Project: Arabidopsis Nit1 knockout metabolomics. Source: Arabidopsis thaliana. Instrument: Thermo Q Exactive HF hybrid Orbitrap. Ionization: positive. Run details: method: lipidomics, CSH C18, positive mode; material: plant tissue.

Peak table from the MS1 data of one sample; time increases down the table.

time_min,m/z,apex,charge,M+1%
10.00,774.7129,7.6e5,1,58
10.00,817.6843,7.2e5,1,70
10.00,477.4461,6.3e5,1,39
10.01,545.5088,2.7e6,1,44
10.04,323.1969,5.1e5,-,-
10.04,214.0742,6.9e5,-,-
10.06,893.7006,5.7e5,1,52
10.07,846.7556,2.5e6,1,63
10.07,851.7109,9.9e5,1,70
10.08,834.7134,4.5e6,1,62
10.08,709.5904,1.5e6,1,46
10.08,839.6689,7.3e5,1,57
10.08,919.7155,5.2e5,1,55
10.09,409.3833,1.5e6,1,35
10.09,704.6352,1.5e6,1,65
10.10,131.1629,2.1e6,-,-
10.11,670.6508,7.4e5,1,53
10.12,718.6509,4.4e6,1,60
10.12,683.5750,3.6e6,1,51
10.12,1014.8289,3.5e6,1,81
10.12,723.6065,3.0e6,1,52
10.12,1020.7875,1.3e6,1,36
10.12,1019.7844,1.2e6,-,-
10.12,747.6088,6.8e5,1,72
10.14,214.0313,5.4e5,-,-
10.15,1022.8913,1.7e6,1,75
10.15,945.7319,1.2e6,1,56
10.15,994.8823,1.1e6,1,64
10.15,952.8273,9.8e5,1,55
10.15,1027.8467,8.3e5,1,78
10.15,231.1963,4.6e5,-,-
10.16,141.0006,4.3e6,-,-
10.18,681.6341,8.0e5,1,53
10.19,131.1625,2.4e6,-,-
10.21,686.6457,2.3e6,1,52
10.22,759.6847,4.8e6,1,54
10.22,719.6916,8.4e5,1,63
10.22,397.3681,8.2e5,1,32
10.22,425.8017,5.6e5,2,64
10.22,790.7810,1.6e6,1,57
10.24,950.8185,2.1e6,1,63
10.24,955.7741,9.0e5,1,68
10.24,149.0192,5.9e5,-,-
10.26,999.8149,1.4e6,1,82
10.26,749.6237,5.8e5,-,-
10.27,994.8594,2.6e6,1,71
10.32,545.5089,4.2e6,1,39
10.32,1000.8504,2.9e6,1,72
10.32,845.7160,1.5e6,1,63
10.32,713.5643,8.5e5,1,60
10.32,173.1555,7.4e5,2,11
10.32,1005.8054,5.5e5,1,78
10.33,710.6824,8.0e5,1,63
10.33,944.8286,4.7e5,1,63
10.35,808.5502,6.9e5,1,66
10.35,203.1796,6.3e5,-,-
10.35,369.3523,6.1e5,1,31
10.35,404.7784,5.0e5,2,71
10.38,708.6574,9.3e5,1,24
10.40,848.7715,4.4e6,1,60
10.40,414.2701,6.0e5,1,11
10.41,853.7269,2.1e6,1,56
10.41,477.4462,1.4e6,1,37
10.41,750.7131,1.1e6,1,52
10.41,755.6687,6.3e5,1,47
10.42,879.7425,3.6e6,1,61
10.45,905.7581,5.0e6,1,61
10.45,881.7492,7.4e5,-,-
10.50,996.8967,1.1e6,1,65
10.50,947.7467,9.5e5,1,54
10.50,711.6067,9.1e5,1,60
10.50,970.8815,6.5e5,1,43
10.50,409.3834,2.8e6,1,30
10.50,706.6507,1.6e6,1,49
10.52,141.0006,4.3e6,-,-
10.53,680.6353,4.8e6,1,54
10.53,720.6666,2.3e6,1,49
10.53,725.6220,2.0e6,1,53
10.53,694.6510,7.7e5,1,52
10.54,685.5906,2.5e6,1,54
10.54,209.0811,1.5e6,-,-
10.54,191.0706,1.2e6,-,-
10.54,699.6062,6.1e5,1,60
10.54,167.0341,5.8e5,-,-
10.55,957.7895,2.3e6,1,65
10.58,141.0006,4.5e6,1,8
10.58,214.1056,7.0e5,-,-
10.60,880.7918,1.4e6,1,60
10.60,698.6824,1.3e6,1,57
10.60,163.1330,1.8e6,-,-
10.60,214.1020,1.4e6,-,-
10.61,790.7450,1.3e6,1,65
10.64,816.7606,1.4e6,1,61
10.64,409.3835,5.4e5,1,39
10.64,821.7155,5.0e5,1,59
10.64,425.3995,4.6e5,-,-
10.65,787.7161,3.8e6,1,61
10.65,749.6240,1.1e6,1,52
10.65,784.5501,1.0e6,1,49
10.65,392.7784,9.1e5,2,44
10.65,747.7233,7.5e5,1,59
10.65,978.8499,6.9e5,1,86
10.65,410.7785,5.8e5,2,55
10.66,1022.8915,3.3e6,1,83
10.66,847.7316,2.7e6,1,57
10.66,1027.8466,1.9e6,1,61
10.66,395.3676,5.1e5,-,-
10.71,150.0268,3.9e6,-,-
10.71,279.1529,1.2e6,-,-
10.71,715.5799,9.4e5,1,54
10.71,173.6595,6.2e5,-,-
10.72,795.7001,1.0e6,1,61
10.72,562.5354,8.0e5,1,50
10.72,285.2580,6.6e5,1,16
10.72,1073.9999,6.3e5,1,77
10.72,299.2736,5.9e5,-,-
10.72,327.3049,5.5e5,-,-
10.75,880.7917,4.5e6,1,71
10.75,992.8444,4.3e6,1,72
10.75,885.7470,7.9e5,1,66
10.75,966.8491,5.7e5,1,60
10.75,824.7711,5.7e5,1,58
10.77,997.7995,1.8e6,1,71
10.77,214.0803,1.6e6,-,-
10.77,850.7870,1.2e6,1,57
10.77,747.6088,1.1e6,1,56
10.77,855.7422,5.1e5,1,42
10.79,141.0006,4.3e6,-,-
10.79,159.0305,9.9e5,-,-
10.81,876.8027,3.4e6,1,60
10.81,881.7566,1.2e6,1,59
10.82,830.7759,1.0e6,-,-
10.84,831.7791,6.2e5,1,41
10.84,949.7628,5.3e5,1,62
10.88,150.0268,4.2e6,-,-
10.88,214.1019,1.4e6,-,-
10.88,424.7941,1.1e6,2,47
10.88,1024.9283,4.8e5,1,67
10.88,975.7789,5.4e5,1,62
10.90,411.7862,8.4e5,2,73
10.92,130.1614,5.1e5,-,-
10.94,978.8649,4.0e6,1,80
10.94,131.1625,2.7e6,-,-
10.94,983.8209,9.0e5,1,77
10.94,696.6667,5.8e5,1,52
10.94,352.2488,4.9e5,1,39
10.94,209.0811,1.6e6,-,-
10.94,868.8282,1.2e6,-,-
10.94,939.9125,9.7e5,1,66
10.94,890.7635,6.3e5,1,60
10.94,897.8608,4.6e5,1,48
10.95,908.8230,2.5e6,1,76
10.98,1030.8965,5.3e5,1,70
10.98,150.0269,4.4e6,-,-
10.98,830.7761,1.4e6,1,72
10.98,913.7780,7.0e5,1,57
10.98,806.5344,5.4e5,1,36
10.99,214.1020,1.4e6,-,-
11.02,844.7918,7.4e5,1,76
11.03,546.5123,3.3e6,-,-
11.03,820.7830,1.5e6,1,24
11.03,463.4302,5.2e5,-,-
11.05,547.5157,6.6e5,1,11
11.05,562.5357,6.4e5,-,-
11.05,395.3675,5.2e5,-,-
11.06,823.7316,3.5e6,1,65
11.06,810.7923,2.3e6,1,52
11.06,815.7476,2.0e6,1,51
11.06,132.1384,6.6e5,-,-
11.06,726.7137,6.3e5,1,49
11.06,327.3048,4.6e5,1,17
11.09,131.1625,2.7e6,-,-
11.10,191.0706,1.6e6,-,-
11.10,425.8019,1.2e6,2,65
11.10,913.7777,6.7e5,1,62
11.10,317.1152,6.1e5,1,22
11.10,850.5965,5.2e5,1,42
11.11,908.8231,2.4e6,1,59
11.13,1025.8307,1.4e6,1,74
11.14,1020.8757,4.3e6,1,77
11.14,747.6087,1.3e6,1,67
11.14,397.3834,9.4e5,1,37
11.14,562.5356,8.7e5,1,44
11.14,953.8129,4.8e5,-,-
11.14,327.3050,5.7e5,1,14
11.15,131.1625,2.6e6,-,-
11.16,909.7883,1.7e6,1,61
11.16,878.8183,1.3e6,1,61
11.16,1001.9311,4.6e5,1,50
11.18,141.0006,4.3e6,-,-
11.19,1000.9278,5.7e5,-,-
11.20,961.8207,4.8e6,1,70
11.20,935.8051,4.2e6,1,63
11.20,1000.8492,9.3e5,1,88
11.20,1026.9429,6.0e5,1,65
11.21,808.5499,1.4e6,1,39
11.21,404.7783,9.7e5,2,53
11.21,279.1453,5.3e5,-,-
11.23,858.8075,9.5e5,1,64
11.24,987.8368,8.8e5,1,69
11.25,982.8809,2.0e6,1,69
11.27,214.0742,6.5e5,-,-
11.27,910.8387,2.8e6,1,74
11.28,722.6823,3.8e6,-,-
11.28,727.6376,2.1e6,1,47
11.28,915.7936,6.7e5,1,60
11.28,724.6892,5.0e5,-,-
11.30,723.6857,1.9e6,-,-
11.31,1006.8964,2.5e6,1,84
11.31,1011.8521,7.2e5,1,78
11.32,846.8074,9.0e5,1,63
11.33,413.8018,4.6e5,2,55
11.34,236.0727,1.7e6,1,13
11.34,214.1018,1.6e6,-,-
11.35,141.0006,4.6e6,-,-
11.37,863.7627,6.6e5,1,47
11.37,858.8076,1.9e6,1,67
11.37,903.7942,1.4e6,1,70
11.39,681.6345,5.5e5,1,55
11.40,216.9230,9.1e5,-,-
11.40,317.1152,6.4e5,-,-
11.40,149.0184,6.0e5,-,-
11.40,131.1625,2.8e6,-,-
11.40,912.8457,6.7e5,1,27
11.40,916.7982,5.2e5,1,45
11.42,413.2667,3.2e6,1,34
11.42,910.8387,2.5e6,1,68
11.42,784.5496,1.4e6,1,46
11.42,392.7784,1.1e6,2,36
11.42,915.7938,7.8e5,-,-
11.42,843.7783,7.7e5,1,64
11.42,838.8232,7.5e5,1,66
11.42,279.1775,6.0e5,-,-
11.43,545.5090,1.7e6,1,53
11.43,846.8076,1.5e6,1,65
11.43,851.7627,6.7e5,1,63
11.43,323.1969,5.7e5,-,-
11.45,214.1056,5.7e5,-,-
11.50,163.1330,1.9e6,-,-
11.50,981.8412,3.5e6,1,78
11.50,681.6345,1.5e6,1,48
11.50,886.8382,1.3e6,1,59
11.50,380.2798,9.5e5,-,-
11.50,997.8156,4.8e5,-,-
11.51,932.8653,4.4e6,1,59
11.51,963.8362,2.9e6,1,69
11.51,937.8206,1.5e6,1,57
11.51,425.8021,6.0e5,2,53
11.52,906.8493,1.1e6,1,64
11.52,880.8341,5.1e5,1,54
11.53,217.0888,1.2e6,-,-
11.53,219.0478,8.2e5,-,-
11.55,226.9516,9.7e5,-,-
11.55,984.8967,2.2e6,1,80
11.55,989.8522,9.5e5,1,72
11.55,545.5089,9.3e5,-,-
11.55,129.1024,5.6e5,-,-
11.58,150.0268,4.4e6,-,-
11.58,279.1739,5.7e5,-,-
11.60,279.1414,5.7e5,-,-
11.61,886.8383,4.4e6,1,68
11.61,209.0811,2.0e6,-,-
11.61,163.1330,1.8e6,-,-
11.61,191.0705,1.8e6,-,-
11.61,1059.0001,1.5e6,1,83
11.61,848.8226,1.5e6,1,64
11.61,912.8546,1.3e6,1,85
11.61,167.0341,8.1e5,-,-
11.61,891.7934,8.1e5,1,79
11.61,808.5499,7.4e5,1,43
11.61,613.5718,6.8e5,1,56
11.61,492.4051,5.9e5,1,38
11.61,532.4399,4.7e5,-,-
11.62,404.7784,5.0e5,-,-
11.62,366.2643,5.0e6,1,26
11.62,214.1017,1.5e6,-,-
11.62,1034.9258,1.1e6,1,72
11.64,1016.9174,1.4e6,1,63
11.64,751.7077,6.1e5,-,-
11.65,131.0856,6.0e5,-,-
11.66,737.6951,7.7e5,-,-
11.66,241.1953,5.7e5,-,-
11.67,135.1169,3.1e6,1,10
11.67,707.6715,2.9e6,1,58
11.67,149.1327,2.8e6,-,-
11.67,181.1760,2.5e6,2,15
11.67,259.2422,2.4e6,-,-
11.67,189.1639,2.2e6,-,-
11.67,217.1952,1.5e6,-,-
11.67,181.4268,1.3e6,-,-
11.67,133.1013,1.3e6,-,-
11.67,746.6308,8.6e5,-,-
11.67,159.1170,8.6e5,-,-
11.67,145.1014,7.8e5,-,-
11.67,447.3474,6.7e5,-,-
11.67,175.1483,4.7e6,1,10
11.67,147.1169,4.3e6,-,-
11.67,181.1709,4.1e6,2,12
11.67,386.3780,3.5e6,1,27
11.67,257.2265,3.3e6,1,24
11.67,203.1796,2.8e6,1,9
11.67,287.2735,2.8e6,-,-
11.67,219.2110,2.4e6,-,-
11.67,181.4217,2.3e6,-,-
11.67,215.1796,1.9e6,-,-
11.67,233.2266,1.9e6,1,22
11.67,313.2892,1.8e6,-,-
11.67,247.2423,1.6e6,-,-
11.67,285.2579,1.6e6,1,19
11.67,205.1954,1.6e6,-,-
11.67,725.6249,1.5e6,-,-
11.67,378.1761,1.5e6,-,-
11.67,360.8329,1.4e6,-,-
11.67,301.2892,1.3e6,-,-
11.67,245.2266,1.2e6,-,-
11.67,201.1640,1.2e6,-,-
11.67,745.6273,1.1e6,-,-
11.67,299.2736,1.1e6,-,-
11.67,271.2422,1.0e6,-,-
11.67,193.1952,9.6e5,-,-
11.67,163.1482,8.7e5,-,-
11.67,261.2580,8.6e5,-,-
11.67,179.1796,8.2e5,-,-
11.67,121.1014,6.9e5,-,-
11.68,229.1953,2.5e6,-,-
11.68,273.2578,1.9e6,-,-
11.68,367.4036,1.2e6,-,-
11.69,148.1203,6.1e5,-,-
11.70,369.3738,2.7e6,-,-
11.70,812.5798,6.4e5,-,-
11.70,260.2456,5.1e5,-,-
11.71,371.3122,6.3e5,-,-
11.72,836.8228,9.5e5,1,65
11.72,912.8545,7.0e5,-,-
11.74,886.8386,2.7e6,1,66
11.75,216.9231,7.1e5,-,-
11.75,931.8252,6.9e5,1,86
11.75,891.7936,4.6e5,1,75
11.76,926.8701,4.1e6,1,78
11.76,952.8859,1.1e6,1,84
11.77,681.6345,3.3e6,1,56
11.77,698.6612,1.1e6,1,46
11.77,1005.9142,6.0e5,1,99
11.77,999.8305,5.8e5,1,87
11.77,785.5537,5.6e5,-,-
11.77,866.8552,5.5e5,1,54
11.77,130.1614,5.2e5,-,-
11.79,392.7784,4.9e5,2,34
11.80,226.9515,7.8e5,-,-
11.80,914.8701,2.8e6,1,77
11.80,874.8387,9.2e5,1,60
11.80,545.5091,8.9e5,1,40
11.80,784.5497,7.0e5,-,-
11.83,214.0742,6.6e5,-,-
11.84,1012.9277,6.3e5,1,92
11.85,966.9018,3.7e6,1,83
11.85,413.2667,3.4e6,1,29
11.85,960.8969,2.9e6,1,76
11.85,908.8655,1.9e6,1,55
11.85,986.9126,1.6e6,1,72
11.85,934.8811,1.2e6,1,75
11.85,965.8527,7.7e5,1,47
11.85,324.2173,7.5e5,-,-
11.85,971.8571,6.2e5,1,58
11.85,317.1153,5.4e5,-,-
11.85,121.0286,4.7e5,-,-
11.85,991.8673,4.6e5,-,-
11.87,187.0578,8.3e5,-,-
11.89,1049.9042,1.4e6,1,89
11.89,874.8384,7.4e5,1,52
11.89,1062.9592,6.4e5,1,79
11.90,191.0706,1.8e6,-,-
11.90,1093.0484,1.1e6,1,63
11.90,824.8233,1.0e6,1,53
11.90,940.8856,8.5e5,1,60
11.90,749.6966,7.7e5,1,59
11.90,663.4546,4.5e5,-,-
11.91,980.7800,6.1e5,2,100
11.93,1127.0628,1.7e6,1,84
11.93,214.1057,6.6e5,-,-
11.95,150.0268,4.8e6,-,-
11.96,369.3521,1.2e6,1,28
11.96,980.9170,4.7e6,1,72
11.96,914.8699,2.0e6,1,67
11.96,959.8569,1.7e6,1,68
11.96,864.8541,7.7e5,1,62
11.96,985.8726,4.8e5,1,72
11.97,916.8849,4.3e6,1,69
11.97,681.6344,2.3e6,1,55
11.97,698.6611,9.9e5,1,47
11.97,619.6185,6.3e5,1,49
11.97,608.6715,6.0e5,1,36
11.98,1017.2893,5.2e5,2,121
11.99,987.8064,8.2e5,2,122
12.01,994.9331,2.3e6,1,77
12.01,988.9285,7.6e5,1,62
12.01,1121.0790,5.8e5,1,81
12.01,868.6440,5.4e5,1,49
12.01,1020.9496,5.4e5,1,67
12.01,904.8840,4.8e5,1,64
